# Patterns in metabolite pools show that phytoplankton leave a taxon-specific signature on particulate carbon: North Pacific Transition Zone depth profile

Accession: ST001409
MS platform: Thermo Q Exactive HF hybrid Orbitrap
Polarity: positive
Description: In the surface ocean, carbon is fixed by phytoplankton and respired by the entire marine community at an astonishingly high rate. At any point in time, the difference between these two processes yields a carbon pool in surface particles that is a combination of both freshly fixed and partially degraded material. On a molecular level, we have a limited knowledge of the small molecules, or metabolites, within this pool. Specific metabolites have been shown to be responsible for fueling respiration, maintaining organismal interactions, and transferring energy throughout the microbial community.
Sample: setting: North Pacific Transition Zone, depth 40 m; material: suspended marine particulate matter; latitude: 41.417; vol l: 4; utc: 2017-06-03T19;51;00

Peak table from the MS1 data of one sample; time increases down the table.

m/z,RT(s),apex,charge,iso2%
91.095,343,7.1e4,-,-
198.124,344,8.4e4,-,-
269.161,344,5.4e4,-,-
104.107,344,5.7e4,-,-
137.936,345,1.3e5,-,-
187.144,345,1.0e5,-,-
84.058,345,8.7e4,-,-
98.097,345,7.2e4,-,-
268.104,345,7.0e4,-,-
283.283,345,6.8e4,-,-
210.113,345,5.8e4,-,-
126.086,345,5.1e4,-,-
277.199,345,4.9e4,-,-
353.207,346,1.1e5,-,-
370.234,346,9.5e4,-,-
127.070,346,9.3e4,-,-
172.133,346,6.9e4,-,-
256.166,346,6.8e4,-,-
176.082,346,6.3e4,-,-
207.018,346,6.1e4,-,-
243.207,346,5.9e4,-,-
175.108,346,5.3e4,-,-
222.149,346,5.0e4,-,-
151.087,347,1.5e5,-,-
257.165,347,1.1e5,-,-
272.970,347,7.4e4,-,-
100.040,347,6.5e4,-,-
151.012,347,6.1e4,-,-
331.201,347,5.7e4,-,-
73.065,347,5.3e4,-,-
250.051,348,2.4e5,-,-
134.090,348,1.6e5,-,-
657.255,348,1.2e5,-,-
339.345,348,1.0e5,-,-
141.102,348,7.8e4,-,-
658.251,348,7.6e4,-,-
182.118,348,7.4e4,-,-
341.104,348,6.8e4,-,-
297.049,348,4.2e4,-,-
328.202,348,4.1e4,-,-
551.211,349,7.7e4,-,-
122.097,349,5.2e4,-,-
446.168,351,1.5e5,-,-
329.280,351,6.2e4,-,-
175.087,351,5.7e4,-,-
82.066,351,4.4e4,-,-
206.129,351,4.0e4,-,-
144.081,352,1.8e5,-,-
135.097,352,1.3e5,-,-
199.181,352,6.9e4,-,-
105.043,352,6.8e4,-,-
207.113,352,6.3e4,-,-
180.096,353,9.7e4,-,-
128.107,353,5.4e4,-,-
60.082,353,4.8e4,-,-
190.086,353,4.6e4,-,-
242.150,353,4.6e4,-,-
215.139,353,4.5e4,-,-
116.107,354,1.0e5,-,-
178.098,354,7.7e4,-,-
114.128,354,6.4e4,-,-
332.186,354,4.8e4,-,-
104.058,354,4.7e4,-,-
243.149,355,1.0e5,-,-
187.098,355,4.1e4,-,-
125.108,356,2.7e5,-,-
339.621,356,1.7e5,-,-
377.174,356,1.3e5,-,-
151.098,356,1.3e5,-,-
167.154,356,8.3e4,-,-
182.109,356,7.1e4,-,-
130.123,356,6.4e4,-,-
218.129,356,4.4e4,-,-
226.108,356,3.9e4,-,-
107.050,356,8.6e4,-,-
133.084,356,8.0e4,-,-
115.123,356,7.0e4,-,-
115.087,356,5.3e4,-,-
194.104,356,4.5e4,-,-
152.071,356,4.4e4,-,-
219.142,357,1.0e5,-,-
195.124,357,6.5e4,-,-
88.051,357,6.4e4,-,-
551.709,357,6.3e4,-,-
421.138,357,5.3e4,-,-
199.049,357,4.5e4,-,-
275.143,357,3.9e4,-,-
91.055,358,1.3e5,-,-
149.060,358,8.4e4,-,-
416.067,358,7.9e4,-,-
297.160,358,4.9e4,-,-
461.139,358,4.6e4,-,-
150.091,358,4.4e4,-,-
219.124,358,4.4e4,-,-
210.050,359,4.5e4,-,-
127.062,361,7.5e4,-,-
131.049,361,5.9e4,-,-
102.067,362,1.2e5,-,-
384.221,362,1.1e5,-,-
154.098,362,9.9e4,-,-
343.150,363,2.3e5,-,-
550.710,363,1.6e5,-,-
128.131,363,1.4e5,-,-
190.108,363,1.3e5,-,-
275.075,363,7.9e4,-,-
175.098,363,7.6e4,-,-
192.113,363,6.1e4,-,-
137.082,363,6.0e4,-,-
228.098,363,5.3e4,-,-
183.113,363,4.0e4,-,-
253.093,364,1.6e5,-,-
314.146,364,7.5e4,-,-
114.067,364,7.2e4,-,-
656.755,364,5.8e4,-,-
108.081,364,5.5e4,-,-
145.076,364,5.4e4,-,-
297.049,364,4.5e4,-,-
155.118,364,4.1e4,-,-
164.093,364,4.1e4,-,-
126.078,365,1.7e5,-,-
125.090,365,1.3e5,-,-
165.102,365,9.9e4,-,-
445.667,365,8.6e4,-,-
429.279,365,8.0e4,-,-
405.200,365,7.2e4,-,-
179.093,365,6.1e4,-,-
123.056,365,6.1e4,-,-
447.161,365,5.7e4,-,-
298.151,365,4.2e4,-,-
179.082,365,3.9e4,-,-
174.137,366,2.5e5,-,-
241.155,366,2.3e5,1,-
158.154,366,4.5e4,-,-
202.045,366,4.0e4,-,-
240.123,366,3.9e4,-,-
91.030,367,5.6e4,-,-
127.033,367,1.4e5,-,-
269.035,367,9.5e4,-,-
194.129,367,6.3e4,-,-
656.253,368,3.8e5,-,-
163.098,368,1.3e5,-,-
162.076,368,1.1e5,-,-
195.113,368,6.1e4,-,-
336.326,368,4.1e4,-,-
116.071,369,6.8e4,-,-
85.077,369,6.6e4,-,-
256.059,369,4.2e4,-,-
785.328,373,5.4e4,-,-
174.113,373,4.1e4,-,-
131.118,374,2.1e5,-,-
397.912,374,1.0e5,-,-
223.977,374,9.8e4,-,-
193.109,374,8.6e4,-,-
205.109,374,6.2e4,-,-
356.280,374,4.5e4,-,-
193.144,374,4.2e4,-,-
190.050,374,4.0e4,-,-
192.123,375,2.6e5,-,-
213.094,375,1.5e5,-,-
153.102,375,8.0e4,-,-
255.145,375,7.6e4,-,-
152.118,375,5.0e4,-,-
105.074,375,4.3e4,-,-
301.176,375,4.0e4,-,-
163.133,376,7.3e4,-,-
195.088,376,6.6e4,-,-
204.113,376,4.3e4,-,-
574.241,376,7.9e4,-,-
113.084,376,5.8e4,-,-
182.093,376,5.7e4,-,-
139.098,376,5.1e4,-,-
279.159,376,5.1e4,-,-
142.123,377,5.2e4,-,-
181.097,378,6.3e4,-,-
155.118,378,4.5e4,-,-
283.166,378,4.0e4,-,-
373.093,379,9.9e4,-,-
177.114,379,5.7e4,-,-
316.285,379,4.6e4,-,-
145.097,379,3.9e4,-,-
140.118,380,8.6e4,-,-
190.098,380,6.5e4,-,-
318.170,380,4.3e4,-,-
356.938,380,4.1e4,-,-
488.844,380,4.0e4,-,-
190.957,381,3.6e5,-,-
155.082,381,3.6e5,-,-
188.092,381,2.3e5,-,-
142.086,381,1.4e5,-,-
210.160,381,1.4e5,-,-
144.066,381,1.3e5,-,-
168.077,381,1.1e5,-,-
135.067,381,8.8e4,-,-
251.991,381,8.5e4,-,-
116.119,381,8.1e4,-,-
249.123,381,4.5e4,-,-
234.123,381,4.4e4,-,-
124.076,382,8.1e4,-,-
230.103,382,4.2e4,-,-
126.075,383,7.4e4,-,-
124.040,383,7.3e4,-,-
152.047,383,7.1e4,-,-
280.121,383,4.7e4,-,-
208.108,383,4.6e4,-,-
73.077,383,4.3e4,-,-
276.196,384,2.3e5,-,-
257.152,384,1.9e5,-,-
229.155,384,8.3e4,-,-
202.108,384,6.6e4,-,-
143.028,384,5.0e4,-,-
109.102,384,4.9e4,-,-
328.202,384,4.7e4,-,-
136.076,384,4.7e4,-,-
136.022,384,4.5e4,-,-
177.077,384,4.3e4,-,-
174.103,384,4.0e4,-,-
149.931,384,4.0e4,-,-
220.118,385,1.9e5,-,-
167.093,385,1.1e5,-,-
142.098,385,8.6e4,-,-
445.274,385,7.7e4,-,-
246.134,385,4.9e4,-,-
191.129,385,4.8e4,-,-
99.092,385,4.7e4,-,-
63.058,385,4.3e4,-,-
82.066,385,4.1e4,-,-
225.207,386,1.8e5,-,-
148.087,386,1.2e5,-,-
315.301,386,1.1e5,-,-
112.076,386,8.4e4,-,-
102.075,386,8.0e4,-,-
75.056,386,7.8e4,-,-
119.036,386,4.9e4,-,-
243.134,386,4.9e4,-,-
602.206,386,4.5e4,-,-
399.912,386,9.8e4,-,-
274.151,386,9.4e4,-,-
191.093,386,7.2e4,-,-
98.061,386,6.8e4,-,-
178.072,386,6.8e4,-,-
336.148,386,4.8e4,-,-
196.145,386,4.5e4,-,-
227.531,386,4.3e4,-,-
138.043,388,1.9e5,-,-
242.284,389,4.0e4,-,-
156.102,390,1.0e5,-,-
205.119,390,7.3e4,-,-
259.255,390,6.9e4,-,-
85.040,390,6.2e4,-,-
198.113,390,4.7e4,-,-
167.082,391,7.6e4,-,-
380.174,391,7.3e4,-,-
214.127,391,3.9e4,-,-
136.087,392,2.8e5,-,-
149.082,392,1.5e5,-,-
230.060,392,1.5e5,-,-
170.100,392,7.4e4,-,-
214.065,392,6.3e4,-,-
167.118,392,5.0e4,-,-
194.104,392,5.0e4,-,-
226.108,392,4.3e4,-,-
138.066,393,1.3e5,-,-
129.077,393,6.7e4,-,-
151.075,393,5.5e4,-,-
210.124,393,5.5e4,-,-
158.081,393,5.4e4,-,-
170.129,393,4.7e4,-,-
234.135,393,4.3e4,-,-
356.280,393,4.2e4,-,-
96.058,394,7.7e4,-,-
240.143,394,7.5e4,-,-
609.694,394,6.2e4,-,-
94.040,394,6.1e4,-,-
170.093,394,4.6e4,-,-
244.119,394,4.6e4,-,-
105.074,394,4.5e4,-,-
167.045,395,1.1e5,-,-
227.139,395,1.0e5,-,-
89.071,395,9.6e4,-,-
280.264,395,9.1e4,-,-
204.124,395,5.9e4,-,-
391.284,395,5.8e4,-,-
256.300,395,5.5e4,-,-
243.134,395,4.5e4,-,-
185.092,395,4.5e4,-,-
242.071,395,3.9e4,-,-
563.135,396,1.3e5,-,-
422.184,396,6.8e4,-,-
128.071,396,6.5e4,-,-
105.066,396,6.4e4,-,-
215.139,396,6.1e4,-,-
394.189,396,5.9e4,-,-
180.102,396,5.1e4,-,-
313.143,396,5.1e4,-,-
268.104,396,4.2e4,-,-
240.123,396,4.0e4,-,-
224.128,396,3.2e5,1,-
162.113,396,2.7e5,-,-
153.077,396,1.2e5,-,-
187.127,396,8.2e4,-,-
150.066,396,7.5e4,-,-
126.086,396,4.6e4,-,-
288.145,396,4.5e4,-,-
222.149,396,4.1e4,-,-
127.050,397,8.7e4,-,-
170.118,397,8.5e4,-,-
169.097,397,7.1e4,-,-
164.093,397,4.3e4,-,-
231.124,398,6.9e4,-,-
225.124,398,5.0e4,-,-
115.095,398,4.5e4,-,-
113.091,399,2.4e5,-,-
301.139,399,1.6e5,-,-
168.150,399,1.4e5,-,-
238.107,399,8.1e4,-,-
416.987,399,6.7e4,-,-
182.104,400,3.5e5,-,-
364.137,400,2.6e5,1,-
196.108,400,1.2e5,-,-
113.048,400,9.5e4,-,-
602.206,400,6.7e4,-,-
184.108,401,7.4e4,-,-
230.103,401,5.9e4,-,-
98.097,401,5.4e4,-,-
200.128,401,3.9e4,-,-
224.114,402,3.5e5,-,-
250.080,402,7.2e4,-,-
181.064,402,7.1e4,-,-
76.014,402,6.5e4,-,-
110.035,402,5.9e4,-,-
180.045,402,4.6e4,-,-
159.028,403,1.7e5,-,-
352.047,403,1.2e5,-,-
271.953,403,1.0e5,-,-
249.124,403,4.3e4,-,-
76.248,404,2.5e5,-,-
311.127,404,1.3e5,-,-
76.125,404,1.8e5,-,-
421.200,404,7.4e4,-,-
134.118,404,5.9e4,-,-
296.966,405,1.7e5,-,-
519.936,405,1.6e5,-,-
713.027,405,1.4e5,-,-
358.888,405,9.0e4,-,-
213.143,405,7.3e4,-,-
145.099,405,6.7e4,-,-
382.201,405,6.3e4,-,-
356.889,405,6.2e4,-,-
208.033,406,3.4e5,-,-
76.041,406,1.2e5,-,-
227.532,406,1.2e5,-,-
464.050,406,8.6e4,-,-
504.150,406,7.1e4,-,-
578.990,407,2.9e5,-,-
76.248,407,2.8e5,-,-
76.060,407,8.5e4,-,-
715.025,407,8.4e4,-,-
214.127,407,7.4e4,-,-
580.988,408,2.0e5,-,-
331.008,408,2.0e5,-,-
76.028,408,1.4e5,-,-
358.019,409,1.6e5,-,-
253.118,409,1.2e5,-,-
153.145,409,1.1e5,-,-
491.061,410,2.3e5,-,-
551.979,410,1.3e5,-,-
413.410,410,8.7e4,-,-
212.033,410,7.6e4,-,-
76.014,411,1.5e5,-,-
207.038,411,6.8e4,-,-
303.997,412,2.6e5,-,-
522.416,412,1.4e5,-,-
339.141,412,1.3e5,-,-
245.117,412,1.1e5,-,-
110.060,412,4.8e4,-,-
151.007,412,1.0e5,-,-
127.073,412,7.9e4,-,-
60.077,413,9.7e4,-,-
241.081,413,6.8e4,-,-
60.045,414,2.3e5,-,-
356.020,414,1.4e5,-,-
208.174,414,1.2e5,-,-
417.134,414,8.3e4,-,-
242.075,415,3.1e5,-,-
76.041,415,1.8e5,-,-
76.028,415,1.8e5,-,-
553.978,415,1.4e5,-,-
465.045,416,3.6e5,-,-
301.999,416,3.2e5,-,-
75.905,416,3.0e5,-,-
76.248,416,2.8e5,-,-
76.111,416,2.5e5,-,-
151.625,416,1.8e5,-,-
117.103,417,3.7e5,-,-
150.665,417,2.1e5,-,-
227.528,417,1.4e5,-,-
180.027,417,1.2e5,-,-
374.113,417,8.4e4,-,-
180.045,417,6.8e4,-,-
76.042,418,2.5e5,-,-
